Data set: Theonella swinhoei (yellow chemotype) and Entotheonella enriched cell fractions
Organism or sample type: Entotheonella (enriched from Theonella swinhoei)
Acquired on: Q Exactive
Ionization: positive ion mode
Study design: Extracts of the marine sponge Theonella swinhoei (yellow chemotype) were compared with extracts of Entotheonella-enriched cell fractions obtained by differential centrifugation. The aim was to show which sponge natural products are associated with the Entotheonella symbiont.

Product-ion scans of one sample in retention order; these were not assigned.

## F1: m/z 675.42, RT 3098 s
149.023 : 91; 173.132 : 539; 174.136 : 84; 175.133 : 115; 264.269 : 119; 278.284 : 358; 290.284 : 287; 292.299 : 87; 357.242 : 141; 675.423 : 1000

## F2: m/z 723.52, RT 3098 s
157.122 : 57; 175.133 : 134; 184.073 : 1000; 185.077 : 159; 233.175 : 65; 313.273 : 134; 549.487 : 78; 551.503 : 500; 552.507 : 222; 553.509 : 55

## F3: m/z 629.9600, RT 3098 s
149.023 : 138; 157.122 : 128; 175.133 : 293; 199.169 : 55; 227.200 : 1000; 228.204 : 113; 233.175 : 119; 255.232 : 626; 283.263 : 63; 413.266 : 57

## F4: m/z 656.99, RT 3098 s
157.122 : 125; 173.132 : 1000; 174.136 : 118; 175.133 : 299; 185.133 : 115; 199.169 : 80; 227.200 : 245; 233.174 : 116; 309.278 : 86; 357.242 : 267

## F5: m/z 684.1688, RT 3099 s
149.023 : 273; 162.112 : 278; 175.133 : 410; 278.284 : 559; 279.287 : 381; 359.028 : 233; 602.512 : 240; 604.527 : 1000; 605.531 : 433; 664.607 : 235

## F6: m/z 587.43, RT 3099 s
157.122 : 50; 175.133 : 103; 227.200 : 46; 362.188 : 65; 418.250 : 346; 419.254 : 94; 474.313 : 1000; 475.316 : 366; 476.318 : 70; 530.375 : 111

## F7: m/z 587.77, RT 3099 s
157.122 : 43; 175.133 : 103; 362.187 : 70; 418.250 : 311; 419.254 : 109; 474.313 : 1000; 475.316 : 369; 476.319 : 69; 530.376 : 97; 531.380 : 49

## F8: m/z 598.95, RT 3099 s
149.023 : 189; 157.122 : 467; 159.138 : 107; 175.133 : 1000; 227.200 : 157; 233.175 : 442; 255.232 : 109; 447.292 : 114; 505.334 : 158; 563.379 : 128

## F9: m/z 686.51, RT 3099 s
149.023 : 893; 157.122 : 391; 175.133 : 812; 233.175 : 373; 285.009 : 224; 299.061 : 237; 359.028 : 260; 547.472 : 283; 604.528 : 1000; 605.530 : 504

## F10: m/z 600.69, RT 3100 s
175.133 : 1000; 176.136 : 114; 191.143 : 231; 233.175 : 467; 291.216 : 107; 389.251 : 167; 413.266 : 155; 447.292 : 165; 505.334 : 161; 563.376 : 168

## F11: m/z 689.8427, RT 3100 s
149.023 : 852; 157.122 : 284; 175.133 : 715; 184.073 : 561; 227.200 : 192; 233.175 : 339; 278.284 : 484; 290.284 : 1000; 291.287 : 188; 292.299 : 184

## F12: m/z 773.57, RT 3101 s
175.133 : 1000; 184.073 : 568; 227.201 : 199; 233.175 : 454; 299.061 : 167; 359.028 : 123; 365.211 : 152; 383.204 : 199; 413.266 : 267; 773.578 : 339

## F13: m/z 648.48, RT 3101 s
157.122 : 156; 175.133 : 337; 199.169 : 168; 227.201 : 1000; 228.204 : 157; 255.232 : 995; 256.235 : 183; 278.284 : 181; 283.263 : 197; 509.456 : 144

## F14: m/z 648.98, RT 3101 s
157.122 : 165; 175.133 : 364; 199.169 : 135; 227.201 : 987; 228.204 : 167; 233.174 : 126; 255.232 : 1000; 256.236 : 185; 278.284 : 144; 283.263 : 211

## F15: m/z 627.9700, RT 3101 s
149.023 : 266; 157.122 : 220; 159.138 : 57; 175.133 : 437; 227.201 : 1000; 228.204 : 132; 233.175 : 158; 355.070 : 58; 400.115 : 53; 499.238 : 65

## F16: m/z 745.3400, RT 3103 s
184.073 : 1000; 185.077 : 62; 195.003 : 151; 195.084 : 192; 386.137 : 62; 494.194 : 57; 525.159 : 65; 549.249 : 210; 550.255 : 207; 551.256 : 76

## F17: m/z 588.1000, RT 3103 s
157.122 : 51; 175.133 : 105; 362.188 : 77; 418.251 : 312; 419.254 : 125; 474.313 : 1000; 475.316 : 388; 476.318 : 69; 530.376 : 114; 531.382 : 45

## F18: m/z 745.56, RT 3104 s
184.073 : 1000; 185.077 : 66; 195.003 : 129; 195.084 : 175; 386.136 : 56; 494.194 : 52; 525.158 : 54; 549.249 : 189; 550.255 : 178; 551.257 : 72

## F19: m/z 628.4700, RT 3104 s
133.086 : 72; 149.023 : 313; 157.122 : 214; 175.133 : 454; 227.201 : 1000; 228.204 : 191; 233.174 : 171; 285.009 : 66; 355.070 : 59; 499.238 : 69

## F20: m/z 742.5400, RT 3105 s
175.133 : 34; 184.073 : 1000; 227.201 : 34; 285.009 : 32; 299.061 : 118; 300.062 : 35; 359.028 : 59; 549.249 : 179; 551.503 : 162; 552.507 : 85

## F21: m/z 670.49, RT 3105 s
149.023 : 1000; 175.133 : 555; 227.200 : 644; 233.175 : 329; 236.149 : 376; 290.284 : 327; 428.336 : 366; 442.350 : 231; 446.347 : 842; 460.363 : 610

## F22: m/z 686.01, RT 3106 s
233.174 : 434; 282.278 : 199; 285.009 : 193; 299.061 : 193; 355.069 : 264; 359.029 : 286; 474.377 : 209; 547.474 : 202; 604.527 : 1000; 605.531 : 476

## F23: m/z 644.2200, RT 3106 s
149.023 : 164; 157.122 : 333; 175.133 : 784; 184.073 : 150; 233.174 : 230; 264.268 : 262; 278.284 : 1000; 279.287 : 164; 290.284 : 233; 292.298 : 181

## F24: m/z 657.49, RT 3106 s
157.122 : 115; 173.133 : 1000; 174.136 : 143; 175.133 : 275; 185.132 : 111; 199.169 : 88; 227.201 : 202; 233.175 : 111; 309.279 : 86; 357.242 : 260

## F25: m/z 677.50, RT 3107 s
157.122 : 98; 173.133 : 270; 174.136 : 115; 175.133 : 209; 264.268 : 198; 278.284 : 1000; 290.284 : 371; 291.287 : 109; 292.299 : 245; 675.423 : 211

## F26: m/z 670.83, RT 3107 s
149.023 : 1000; 175.133 : 499; 227.200 : 579; 236.149 : 396; 290.284 : 241; 428.337 : 281; 442.353 : 236; 446.347 : 631; 447.351 : 231; 460.363 : 477

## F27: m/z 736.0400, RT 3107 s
157.122 : 148; 175.133 : 320; 184.073 : 1000; 185.077 : 157; 313.274 : 179; 549.488 : 359; 551.504 : 186; 563.504 : 307; 564.506 : 147; 565.517 : 201

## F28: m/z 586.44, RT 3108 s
175.133 : 61; 227.200 : 137; 362.187 : 54; 418.250 : 282; 419.253 : 86; 474.313 : 1000; 475.316 : 344; 476.319 : 45; 530.376 : 117; 531.378 : 47

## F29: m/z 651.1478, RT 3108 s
149.023 : 137; 157.122 : 407; 175.133 : 1000; 176.136 : 98; 227.201 : 116; 233.175 : 461; 255.232 : 107; 264.267 : 103; 291.215 : 114; 509.456 : 216

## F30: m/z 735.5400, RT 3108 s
157.122 : 110; 175.133 : 237; 184.073 : 1000; 185.077 : 133; 233.174 : 96; 313.274 : 89; 551.503 : 125; 563.503 : 194; 564.506 : 94; 565.518 : 122

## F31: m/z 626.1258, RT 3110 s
149.023 : 344; 157.122 : 255; 175.133 : 593; 227.200 : 1000; 233.174 : 222; 285.009 : 64; 299.062 : 83; 313.275 : 66; 355.068 : 103; 499.242 : 61

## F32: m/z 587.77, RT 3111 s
157.122 : 47; 175.133 : 93; 362.188 : 75; 418.250 : 335; 419.254 : 100; 474.313 : 1000; 475.316 : 385; 476.319 : 72; 530.375 : 107; 531.379 : 53

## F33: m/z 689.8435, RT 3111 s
149.023 : 433; 157.122 : 206; 175.133 : 524; 184.073 : 223; 233.175 : 227; 278.284 : 644; 290.284 : 1000; 291.287 : 172; 304.300 : 133; 413.266 : 125

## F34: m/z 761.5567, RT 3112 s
175.133 : 194; 184.073 : 1000; 195.084 : 260; 227.200 : 226; 285.009 : 308; 299.062 : 338; 355.070 : 295; 359.028 : 217; 549.250 : 178; 550.256 : 249

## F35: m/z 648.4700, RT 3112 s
149.023 : 250; 157.122 : 451; 175.133 : 1000; 199.170 : 306; 227.201 : 406; 233.175 : 300; 255.232 : 374; 278.284 : 522; 283.262 : 343; 509.456 : 444

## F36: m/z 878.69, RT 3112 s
227.200 : 1000; 228.204 : 145; 283.263 : 80; 309.278 : 843; 310.282 : 180

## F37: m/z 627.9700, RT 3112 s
133.086 : 55; 149.023 : 277; 157.122 : 202; 175.133 : 486; 176.136 : 66; 227.201 : 1000; 228.204 : 160; 233.174 : 171; 355.070 : 92; 499.238 : 58

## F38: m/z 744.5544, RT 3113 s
57.034 : 28; 59.050 : 178; 60.082 : 22; 86.097 : 121; 117.091 : 25; 125.000 : 50; 184.073 : 1000; 185.077 : 55; 195.003 : 28; 195.084 : 44

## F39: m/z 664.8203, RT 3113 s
157.122 : 189; 175.133 : 535; 233.175 : 222; 264.268 : 156; 278.284 : 1000; 279.287 : 395; 292.299 : 182; 359.028 : 333; 523.472 : 599; 524.475 : 289

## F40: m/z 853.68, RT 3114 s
227.200 : 954; 228.204 : 165; 255.232 : 889; 256.235 : 177; 283.263 : 1000; 284.266 : 238; 285.009 : 66; 299.061 : 54; 355.070 : 56; 359.027 : 52

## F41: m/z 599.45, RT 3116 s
149.023 : 159; 157.122 : 448; 175.133 : 1000; 227.200 : 224; 233.174 : 371; 389.250 : 182; 413.265 : 159; 447.292 : 208; 505.335 : 183; 563.377 : 177

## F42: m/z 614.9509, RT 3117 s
175.133 : 1000; 227.200 : 487; 233.175 : 432; 277.217 : 142; 291.215 : 114; 413.266 : 144; 447.293 : 115; 554.530 : 181; 563.377 : 133; 572.542 : 320

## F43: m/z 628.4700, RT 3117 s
149.023 : 243; 157.122 : 192; 175.133 : 426; 227.200 : 1000; 228.204 : 158; 233.175 : 151; 389.250 : 58; 413.268 : 58; 447.290 : 72; 621.421 : 60

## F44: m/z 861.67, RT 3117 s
184.073 : 24; 227.200 : 1000; 228.204 : 147; 309.278 : 903; 310.282 : 195; 413.266 : 22

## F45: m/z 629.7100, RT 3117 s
149.023 : 202; 157.122 : 259; 175.133 : 575; 199.169 : 117; 227.200 : 1000; 228.203 : 139; 233.174 : 240; 283.262 : 118; 413.264 : 122; 488.483 : 164

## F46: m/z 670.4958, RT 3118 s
149.023 : 1000; 157.122 : 198; 175.133 : 503; 227.200 : 525; 233.174 : 201; 236.149 : 317; 428.337 : 208; 442.353 : 160; 446.348 : 487; 460.363 : 385

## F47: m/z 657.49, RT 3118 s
157.122 : 258; 173.133 : 774; 175.133 : 700; 195.084 : 238; 227.200 : 480; 233.175 : 272; 389.160 : 602; 390.167 : 622; 462.189 : 1000; 463.193 : 363

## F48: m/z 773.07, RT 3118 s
175.133 : 961; 184.073 : 1000; 227.200 : 216; 233.174 : 377; 299.060 : 98; 307.262 : 144; 383.203 : 260; 413.266 : 304; 478.327 : 97; 563.375 : 94

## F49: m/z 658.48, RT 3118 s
173.132 : 979; 175.133 : 635; 227.200 : 326; 264.268 : 434; 278.284 : 371; 290.284 : 1000; 389.160 : 566; 390.167 : 602; 462.189 : 920; 463.192 : 459

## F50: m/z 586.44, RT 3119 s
157.122 : 54; 175.133 : 103; 227.200 : 251; 362.187 : 55; 418.250 : 279; 419.254 : 86; 474.313 : 1000; 475.316 : 339; 530.377 : 109; 531.380 : 48

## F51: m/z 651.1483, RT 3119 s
149.023 : 155; 157.122 : 415; 159.138 : 91; 175.133 : 1000; 176.136 : 120; 184.073 : 143; 233.175 : 448; 291.216 : 90; 340.357 : 113; 509.456 : 182

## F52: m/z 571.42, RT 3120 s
175.133 : 1000; 227.201 : 653; 228.204 : 138; 233.175 : 456; 264.268 : 137; 282.279 : 235; 283.261 : 155; 413.266 : 255; 422.803 : 117; 554.515 : 201

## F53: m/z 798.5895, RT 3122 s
57.034 : 34; 57.071 : 127; 59.050 : 167; 71.086 : 181; 87.045 : 26; 117.091 : 21; 149.023 : 1000; 150.027 : 82; 167.034 : 112

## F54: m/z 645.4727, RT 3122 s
149.023 : 386; 157.122 : 413; 175.133 : 1000; 233.175 : 355; 264.268 : 165; 278.284 : 417; 292.299 : 136; 474.313 : 136; 563.376 : 148; 621.420 : 170

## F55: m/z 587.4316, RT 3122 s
175.133 : 132; 227.201 : 135; 255.232 : 108; 362.188 : 70; 418.251 : 324; 419.254 : 108; 474.313 : 1000; 475.317 : 385; 476.319 : 80; 530.376 : 105

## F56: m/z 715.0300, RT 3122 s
149.023 : 879; 157.122 : 318; 175.133 : 794; 184.073 : 389; 227.201 : 676; 233.175 : 361; 262.253 : 1000; 263.257 : 221; 616.529 : 259; 694.617 : 294

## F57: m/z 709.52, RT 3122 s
162.112 : 69; 175.133 : 50; 184.073 : 1000; 185.077 : 176; 186.078 : 34; 278.284 : 39; 691.600 : 22; 693.613 : 130

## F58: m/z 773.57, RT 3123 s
175.133 : 973; 184.073 : 1000; 195.003 : 132; 227.201 : 200; 233.175 : 465; 299.061 : 135; 307.263 : 141; 383.204 : 214; 413.266 : 275; 679.461 : 121

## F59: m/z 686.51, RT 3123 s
149.023 : 1000; 157.122 : 414; 175.133 : 906; 236.149 : 337; 290.284 : 707; 359.029 : 328; 474.377 : 349; 547.472 : 406; 604.526 : 502; 684.576 : 506

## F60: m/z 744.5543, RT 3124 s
57.034 : 29; 59.050 : 164; 86.097 : 128; 87.045 : 25; 117.091 : 27; 125.000 : 51; 184.073 : 1000; 185.077 : 52; 195.003 : 29; 195.084 : 33

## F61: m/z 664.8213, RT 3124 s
157.122 : 308; 175.133 : 646; 184.073 : 266; 233.175 : 256; 278.284 : 700; 279.288 : 269; 292.300 : 249; 359.028 : 353; 523.472 : 1000; 524.476 : 444

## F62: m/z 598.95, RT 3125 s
149.023 : 232; 157.122 : 480; 175.133 : 1000; 227.200 : 138; 233.175 : 423; 255.232 : 123; 447.293 : 159; 481.332 : 120; 505.334 : 150; 563.376 : 141

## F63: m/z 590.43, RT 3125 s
175.133 : 1000; 233.175 : 391; 238.253 : 294; 255.232 : 230; 413.266 : 340; 475.317 : 236; 476.318 : 409; 554.533 : 257; 572.540 : 459; 573.541 : 385

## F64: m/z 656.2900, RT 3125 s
157.122 : 133; 175.133 : 285; 195.084 : 221; 227.201 : 200; 389.160 : 641; 390.167 : 599; 416.147 : 176; 430.217 : 208; 462.189 : 1000; 463.192 : 324

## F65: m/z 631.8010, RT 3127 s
133.086 : 143; 149.023 : 348; 157.122 : 413; 175.133 : 1000; 227.200 : 143; 233.175 : 406; 264.268 : 162; 413.267 : 121; 488.482 : 219; 522.524 : 145

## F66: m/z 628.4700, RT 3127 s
149.023 : 313; 157.122 : 157; 175.133 : 438; 176.136 : 56; 184.073 : 55; 227.201 : 1000; 228.204 : 157; 233.174 : 136; 355.070 : 58; 413.266 : 49

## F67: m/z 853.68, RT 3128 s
227.200 : 917; 228.204 : 160; 255.232 : 238; 256.235 : 54; 283.263 : 1000; 284.266 : 227; 285.009 : 54; 299.062 : 45; 355.070 : 45; 359.028 : 48

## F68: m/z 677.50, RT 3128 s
157.122 : 202; 175.133 : 476; 264.269 : 306; 278.284 : 1000; 279.288 : 194; 290.284 : 624; 291.287 : 295; 292.300 : 489; 340.357 : 332; 537.487 : 209

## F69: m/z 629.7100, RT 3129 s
133.086 : 71; 149.023 : 296; 157.122 : 273; 175.133 : 592; 227.201 : 1000; 228.204 : 170; 233.174 : 260; 264.268 : 80; 413.266 : 90; 488.483 : 131

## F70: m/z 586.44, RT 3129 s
175.133 : 66; 227.200 : 343; 255.232 : 195; 362.188 : 57; 418.250 : 296; 419.254 : 94; 474.313 : 1000; 475.316 : 346; 476.320 : 52; 530.376 : 120

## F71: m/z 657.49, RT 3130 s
157.122 : 249; 173.132 : 226; 175.133 : 586; 195.084 : 258; 227.200 : 372; 233.175 : 255; 389.160 : 647; 390.167 : 695; 462.189 : 1000; 463.193 : 366

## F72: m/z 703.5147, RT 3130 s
149.023 : 236; 157.122 : 215; 175.133 : 504; 184.073 : 1000; 233.175 : 181; 285.009 : 222; 290.284 : 224; 299.061 : 196; 355.070 : 201; 356.070 : 167

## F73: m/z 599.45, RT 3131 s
149.023 : 174; 157.122 : 487; 175.133 : 1000; 227.201 : 202; 233.175 : 382; 389.251 : 199; 413.267 : 171; 447.293 : 279; 505.334 : 274; 563.377 : 233

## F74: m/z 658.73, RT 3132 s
173.132 : 347; 175.133 : 571; 195.084 : 275; 278.284 : 438; 290.284 : 527; 389.160 : 611; 390.166 : 771; 391.168 : 269; 462.189 : 1000; 463.192 : 484

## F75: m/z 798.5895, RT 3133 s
57.034 : 36; 57.071 : 121; 59.050 : 194; 71.086 : 178; 85.102 : 21; 87.045 : 26; 117.091 : 24; 149.023 : 1000; 150.027 : 92; 167.034 : 118

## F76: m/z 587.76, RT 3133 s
175.133 : 103; 227.201 : 261; 255.232 : 260; 256.235 : 56; 418.250 : 327; 419.254 : 107; 474.313 : 1000; 475.316 : 387; 476.318 : 71; 530.376 : 116

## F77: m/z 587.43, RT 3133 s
175.133 : 91; 227.201 : 313; 228.204 : 79; 255.232 : 271; 418.251 : 304; 419.254 : 93; 474.313 : 1000; 475.317 : 353; 476.319 : 72; 530.375 : 117

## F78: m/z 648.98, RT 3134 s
149.024 : 230; 157.122 : 493; 175.133 : 1000; 176.136 : 110; 184.074 : 151; 227.201 : 149; 233.175 : 383; 255.231 : 122; 278.284 : 99; 340.358 : 279

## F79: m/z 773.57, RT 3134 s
167.034 : 121; 175.133 : 1000; 184.073 : 953; 195.003 : 133; 233.175 : 492; 299.060 : 160; 307.262 : 136; 355.069 : 117; 383.204 : 234; 413.266 : 302

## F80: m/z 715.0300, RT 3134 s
149.023 : 1000; 157.122 : 391; 162.113 : 467; 175.133 : 882; 184.073 : 754; 227.200 : 749; 233.175 : 430; 616.528 : 435; 694.617 : 792; 695.620 : 390

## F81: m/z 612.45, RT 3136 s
157.122 : 407; 175.133 : 923; 227.200 : 1000; 233.175 : 348; 239.095 : 172; 285.009 : 395; 299.061 : 286; 355.070 : 399; 356.071 : 196; 610.474 : 276

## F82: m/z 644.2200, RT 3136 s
149.023 : 213; 157.123 : 298; 175.133 : 797; 233.175 : 300; 262.253 : 518; 278.284 : 268; 280.264 : 363; 358.310 : 200; 500.483 : 1000; 501.486 : 509

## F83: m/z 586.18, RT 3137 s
175.133 : 109; 227.201 : 455; 228.204 : 69; 255.232 : 267; 362.187 : 59; 418.250 : 286; 419.254 : 88; 474.313 : 1000; 475.316 : 353; 530.376 : 114

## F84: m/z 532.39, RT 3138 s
157.122 : 147; 175.133 : 242; 177.089 : 101; 251.047 : 1000; 252.050 : 147; 301.141 : 158; 377.187 : 378; 413.266 : 597; 414.269 : 194; 426.797 : 107

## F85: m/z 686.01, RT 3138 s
149.023 : 795; 157.122 : 466; 175.133 : 1000; 233.175 : 374; 236.149 : 560; 290.284 : 549; 442.351 : 389; 460.362 : 904; 461.367 : 384; 604.527 : 598

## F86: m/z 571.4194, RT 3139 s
175.133 : 1000; 227.200 : 572; 233.174 : 404; 282.279 : 191; 283.262 : 788; 284.267 : 145; 311.294 : 497; 312.296 : 165; 413.267 : 222; 478.329 : 148

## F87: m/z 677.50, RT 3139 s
233.175 : 286; 264.268 : 183; 278.284 : 1000; 279.287 : 292; 290.284 : 444; 291.287 : 321; 292.299 : 613; 340.357 : 280; 537.488 : 828; 538.491 : 261

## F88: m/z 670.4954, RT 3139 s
149.023 : 1000; 157.122 : 212; 175.133 : 537; 227.200 : 705; 233.175 : 233; 236.149 : 353; 428.338 : 236; 446.348 : 659; 447.351 : 185; 460.363 : 365

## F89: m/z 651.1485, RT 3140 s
149.023 : 113; 157.122 : 438; 159.138 : 97; 175.133 : 1000; 176.136 : 93; 184.073 : 104; 233.175 : 448; 282.279 : 79; 291.216 : 103; 340.357 : 238

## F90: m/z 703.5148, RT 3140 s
149.023 : 45; 157.122 : 52; 175.133 : 124; 184.073 : 1000; 227.200 : 32; 233.175 : 46; 290.284 : 54; 355.069 : 29; 561.488 : 68; 562.492 : 37

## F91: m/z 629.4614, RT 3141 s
175.133 : 713; 227.200 : 1000; 228.204 : 165; 233.175 : 307; 389.251 : 69; 413.267 : 171; 447.293 : 91; 505.334 : 80; 563.373 : 77; 621.418 : 92

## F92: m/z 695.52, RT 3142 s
149.023 : 491; 162.112 : 339; 175.133 : 481; 236.149 : 322; 264.268 : 335; 278.284 : 736; 413.266 : 419; 458.347 : 331; 616.527 : 1000; 617.531 : 406

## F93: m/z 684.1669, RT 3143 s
175.133 : 494; 236.149 : 753; 440.337 : 287; 442.352 : 423; 458.347 : 828; 459.351 : 278; 460.362 : 1000; 461.366 : 317; 604.527 : 264; 682.561 : 632

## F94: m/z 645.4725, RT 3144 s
149.023 : 177; 157.122 : 296; 175.133 : 610; 233.174 : 175; 262.253 : 658; 263.256 : 195; 280.263 : 394; 500.482 : 1000; 501.486 : 653; 518.492 : 186

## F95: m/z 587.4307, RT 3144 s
157.122 : 228; 175.133 : 396; 227.200 : 1000; 228.203 : 245; 255.232 : 947; 256.235 : 234; 413.267 : 146; 418.250 : 279; 474.313 : 761; 475.316 : 312

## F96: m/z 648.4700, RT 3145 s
184.073 : 371; 227.200 : 235; 233.175 : 1000; 251.185 : 182; 255.232 : 216; 264.268 : 236; 278.283 : 390; 291.215 : 197; 311.292 : 201; 340.357 : 587

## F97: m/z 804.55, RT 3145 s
171.005 : 39; 175.133 : 68; 184.073 : 127; 189.016 : 50; 227.200 : 33; 301.141 : 291; 302.144 : 60; 413.266 : 1000; 414.269 : 339; 415.272 : 64

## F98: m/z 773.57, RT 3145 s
175.133 : 1000; 184.073 : 908; 195.003 : 212; 233.175 : 399; 299.061 : 151; 383.204 : 370; 413.266 : 305; 447.296 : 169; 478.327 : 160; 505.334 : 176

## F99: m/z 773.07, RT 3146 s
175.133 : 1000; 184.073 : 817; 195.003 : 202; 233.175 : 431; 383.204 : 243; 393.296 : 125; 413.266 : 307; 478.328 : 132; 621.419 : 110; 737.500 : 126

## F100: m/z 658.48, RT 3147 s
157.122 : 303; 175.133 : 696; 195.084 : 289; 227.200 : 283; 233.174 : 294; 278.284 : 652; 389.160 : 667; 390.166 : 766; 462.189 : 1000; 463.192 : 456
